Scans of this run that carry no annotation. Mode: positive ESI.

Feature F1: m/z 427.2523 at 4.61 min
m/z (Th)	I(rel) %
427.2540	100
409.3789	1
409.3694	1
329.1498	3
326.2214	1
262.9743	1
261.0772	4
247.0638	12
194.9921	2
180.9798	1
179.0012	20
164.9840	12
101.0588	1
88.1119	1

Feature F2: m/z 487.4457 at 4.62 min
m/z (Th)	I(rel) %
487.4462	100
470.4122	6
470.3785	2
429.3262	6
427.3516	6
427.3209	8
427.2859	4
427.2469	18
301.1423	21
209.0826	17
164.9774	2
97.0784	23
88.1124	6
59.0620	34

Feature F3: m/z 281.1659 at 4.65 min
m/z (Th)	I(rel) %
281.1645	32
207.0913	18
206.0922	8
205.0858	5
151.0276	100
150.0252	91
149.0221	54
123.0336	5
122.0306	4
121.0275	3

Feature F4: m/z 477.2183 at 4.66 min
m/z (Th)	I(rel) %
477.2251	7
417.1591	100
361.0951	32
335.1759	43
305.0337	9
279.1139	22
271.2054	13
223.0495	11
215.1429	7
59.0625	7

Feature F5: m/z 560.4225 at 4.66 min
m/z (Th)	I(rel) %
560.4241	100
525.4135	17
313.2735	15
287.1690	4
170.1274	3
89.0553	2
88.1123	18

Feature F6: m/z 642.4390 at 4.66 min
m/z (Th)	I(rel) %
642.4373	33
625.4130	35
625.3223	100
624.3081	5
569.2571	19
568.2526	6
513.1956	12
512.1936	11
505.3506	16
456.1440	4
385.2918	12
336.1887	4
274.2152	4
119.0868	7

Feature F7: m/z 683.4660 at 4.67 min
m/z (Th)	I(rel) %
643.2970	4
624.4372	10
623.3175	100
622.3148	17
567.2573	12
566.2485	6
511.1906	8
510.1916	8
500.4477	6

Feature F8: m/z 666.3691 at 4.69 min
m/z (Th)	I(rel) %
666.3686	100
621.3113	92
565.2431	10
509.1851	11

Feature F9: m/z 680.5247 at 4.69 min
m/z (Th)	I(rel) %
680.5197	10
678.1932	6
622.3107	5
621.3101	100
565.2453	17
509.1861	20
453.1235	5
335.1777	4
279.1160	3
184.0735	13
60.0650	5
59.0632	48

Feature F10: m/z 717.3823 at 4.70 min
m/z (Th)	I(rel) %
717.3768	100
699.5779	4
699.5489	8
699.4627	3
602.5101	7
576.5013	4
576.4640	2
558.4573	3
537.5137	3
537.4906	2
519.4848	3
264.2677	2
184.0755	8
97.0767	27

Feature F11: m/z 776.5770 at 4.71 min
m/z (Th)	I(rel) %
776.5762	100
758.5686	22
617.5169	1
184.0724	15

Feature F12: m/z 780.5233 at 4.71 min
m/z (Th)	I(rel) %
780.5162	67
720.2777	100
719.2798	8
639.4988	14
385.2722	4

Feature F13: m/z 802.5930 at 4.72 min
m/z (Th)	I(rel) %
802.5894	100
784.5663	21
768.5574	1
766.5381	1
644.2904	2
643.5215	4
185.0768	1
184.0723	12
182.1638	1

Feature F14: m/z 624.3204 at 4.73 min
m/z (Th)	I(rel) %
624.3208	100
568.2581	12
567.2598	5
512.1992	12
511.1937	9
510.1897	2
456.1338	2
455.1259	2
454.1222	1
337.1831	2
280.1169	2
272.2087	1
224.0543	1
223.0511	2

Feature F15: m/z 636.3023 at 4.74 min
m/z (Th)	I(rel) %
636.3062	47
621.3248	56
621.2968	44
619.2960	6
619.2696	25
521.4745	11
495.4472	100
239.1975	15
184.0677	52

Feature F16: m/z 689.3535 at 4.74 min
m/z (Th)	I(rel) %
689.3466	100
646.3300	1
629.3277	11
628.3278	2
621.3266	2
621.3073	2
429.0811	1
185.0730	1
184.0717	5
69.0464	8

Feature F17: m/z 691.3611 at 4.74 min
m/z (Th)	I(rel) %
691.3604	100
661.3905	1
640.7748	1
593.5046	1
576.5291	1
576.5013	1
413.2676	8
301.1404	2
184.0737	7
71.0617	13
69.0445	1

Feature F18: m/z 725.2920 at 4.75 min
m/z (Th)	I(rel) %
725.2986	51
684.2405	10
643.2926	100
624.3301	5

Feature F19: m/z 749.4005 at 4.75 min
m/z (Th)	I(rel) %
749.4048	100
731.5496	17
643.2963	9
643.2746	4
621.3282	5
497.3534	3
497.3296	3
495.3244	2
185.0769	9
184.0736	47
129.1400	3
129.1031	42
124.9988	3
87.0562	9

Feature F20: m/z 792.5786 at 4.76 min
m/z (Th)	I(rel) %
792.5751	100
790.0499	1
774.5685	11
758.5911	1
758.5604	3
662.4571	1
662.4388	1
638.3363	1
621.2963	1
607.5609	1
550.3649	1
184.0725	15
172.1079	1
171.1477	1

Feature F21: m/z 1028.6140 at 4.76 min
m/z (Th)	I(rel) %
1028.6121	27
638.3378	55
621.3105	100
565.2484	5
509.1883	4

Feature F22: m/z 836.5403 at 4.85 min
m/z (Th)	I(rel) %
836.5370	100
819.5204	29
819.2854	4
801.5126	8
783.4980	2
778.5886	11
651.5423	3
647.5085	2
385.2745	50
337.2741	56
219.1731	2

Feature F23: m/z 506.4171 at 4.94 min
m/z (Th)	I(rel) %
506.4208	100
489.3164	9
471.2271	2
471.2056	2
433.2424	6
88.1128	61
88.0772	5

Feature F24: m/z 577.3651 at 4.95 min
m/z (Th)	I(rel) %
538.5157	6
520.5109	100
517.2742	10
502.5196	10
502.4901	14
331.1075	7
292.1026	42
282.2808	18
274.0918	75
264.2687	85
256.0804	6
197.0435	7
167.0343	13
121.0299	10

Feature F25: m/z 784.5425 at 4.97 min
m/z (Th)	I(rel) %
784.5472	100
767.4507	4
766.5355	20
741.5031	1
726.5212	6
725.4743	3
724.4899	1
643.5526	2
643.5253	7
625.5195	18
599.5117	3
394.3055	1
339.2887	1
184.0746	3

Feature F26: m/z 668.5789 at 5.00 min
m/z (Th)	I(rel) %
651.4625	15
651.4318	100
633.5137	61
627.3278	34
623.3290	64
623.2931	68
615.5014	37
414.2928	18
351.2661	23
339.2902	6
265.1709	5
89.0566	9

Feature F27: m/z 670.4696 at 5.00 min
m/z (Th)	I(rel) %
670.4738	100
653.4832	2
652.4805	2
625.4075	19
625.3803	4
611.4130	5
610.3334	7
519.3977	5
495.4130	6
413.2650	4
385.2961	8
239.2435	7
119.0861	3
105.0752	3

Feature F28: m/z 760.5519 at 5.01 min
m/z (Th)	I(rel) %
760.5589	100
742.5286	53
702.5052	28
619.5056	3
601.5178	34
184.0730	17

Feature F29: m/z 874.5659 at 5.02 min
m/z (Th)	I(rel) %
857.5400	46
856.6353	17
816.5773	85
816.5407	12
815.5171	24
814.4515	15
798.5826	13
782.5882	14
782.5362	23
603.5438	55
597.4910	63
577.5018	16
575.5066	100
184.0757	11

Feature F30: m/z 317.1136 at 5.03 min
m/z (Th)	I(rel) %
317.1169	100
300.1679	1
282.2581	12
256.9826	4
256.9623	14
59.0672	1

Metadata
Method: positive mode QTOF lipidomics
Run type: pooled QC
Study: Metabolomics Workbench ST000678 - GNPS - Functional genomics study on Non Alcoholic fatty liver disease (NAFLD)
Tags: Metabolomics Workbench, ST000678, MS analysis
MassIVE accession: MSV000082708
